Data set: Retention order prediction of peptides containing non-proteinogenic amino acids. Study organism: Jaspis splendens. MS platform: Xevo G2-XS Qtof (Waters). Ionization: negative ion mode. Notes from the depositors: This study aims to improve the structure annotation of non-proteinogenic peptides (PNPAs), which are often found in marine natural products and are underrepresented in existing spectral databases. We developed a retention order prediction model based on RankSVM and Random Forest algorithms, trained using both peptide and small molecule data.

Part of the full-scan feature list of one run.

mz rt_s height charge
347.173 267 6.1e3 1
169.016 267 2.4e3 -
209.010 267 9.1e2 -
196.034 267 2.7e3 -
350.062 267 3.0e3 -
590.053 268 1.1e3 -
347.042 268 2.3e3 1
163.041 268 1.6e5 1
119.051 268 2.1e4 1
347.167 268 2.0e3 -
329.031 268 1.5e3 -
299.020 268 9.6e2 1
708.099 268 1.4e3 1
427.021 268 9.5e2 -
699.113 268 8.1e2 -
332.051 269 2.4e3 -
348.047 269 1.2e3 -
350.062 269 2.9e3 -
165.047 270 9.7e2 -
329.035 270 8.7e2 -
461.045 270 8.0e2 -
348.054 271 8.7e2 -
348.043 271 7.8e2 -
350.059 271 1.7e3 -
350.059 274 1.9e3 -
350.061 275 1.9e3 -
332.053 276 1.4e3 -
329.035 277 9.6e2 1
348.052 277 7.7e2 -
332.054 278 1.1e3 -
350.064 279 1.7e3 -
332.050 280 1.3e3 -
347.042 280 1.2e3 -
347.046 281 8.1e2 -
487.186 281 1.5e3 1
503.181 282 2.1e3 -
293.090 282 9.9e2 -
347.043 283 1.1e3 -
299.021 286 8.3e2 -
347.049 286 9.7e2 -
591.154 287 9.3e2 -
377.052 287 1.1e3 -
299.026 288 8.1e2 -
332.044 290 8.2e2 -
347.046 290 9.1e2 -
332.051 290 1.2e3 -
347.039 292 8.7e2 -
299.024 292 7.7e2 1
332.049 293 1.2e3 -
347.042 294 1.0e3 -
350.062 294 1.6e3 -
575.124 295 2.5e3 -
462.998 296 8.2e2 -
780.064 296 8.8e2 -
347.044 296 2.4e3 -
365.070 296 1.1e3 -
301.036 297 2.1e3 -
377.053 297 1.0e3 -
331.049 297 1.5e5 1
300.028 297 2.7e3 -
379.069 297 2.6e3 -
713.141 297 2.6e3 -
605.175 297 1.1e3 1
361.059 297 2.3e4 1
329.032 297 6.6e3 1
299.022 297 6.5e3 -
345.027 297 1.9e3 -
663.106 297 9.5e2 -
695.133 298 1.1e3 -
363.075 298 7.6e4 1
727.157 298 2.8e4 1
729.175 298 1.8e3 -
116.930 298 7.8e2 -
300.019 298 7.8e2 -
299.021 299 5.3e3 -
178.999 299 1.9e3 -
301.038 299 1.7e3 -
780.070 299 1.3e3 -
151.014 299 8.6e2 -
211.026 300 6.1e3 -
151.004 300 3.1e3 1
473.172 302 1.1e3 -
363.087 302 8.9e2 -
363.068 303 8.4e2 -
301.034 306 9.4e2 -
299.035 309 7.8e2 -
331.046 309 9.2e2 1
301.032 309 7.6e2 -
299.030 310 1.1e3 -
850.063 312 1.4e3 1
508.113 313 3.0e3 -
1070.134 314 1.8e3 -
607.043 314 1.2e3 -
590.039 314 1.0e3 -
352.979 314 1.3e3 -
1068.144 314 1.2e4 1
590.029 314 1.2e3 -
1039.189 314 8.3e2 1
301.037 314 1.2e3 -
507.113 314 1.1e4 1
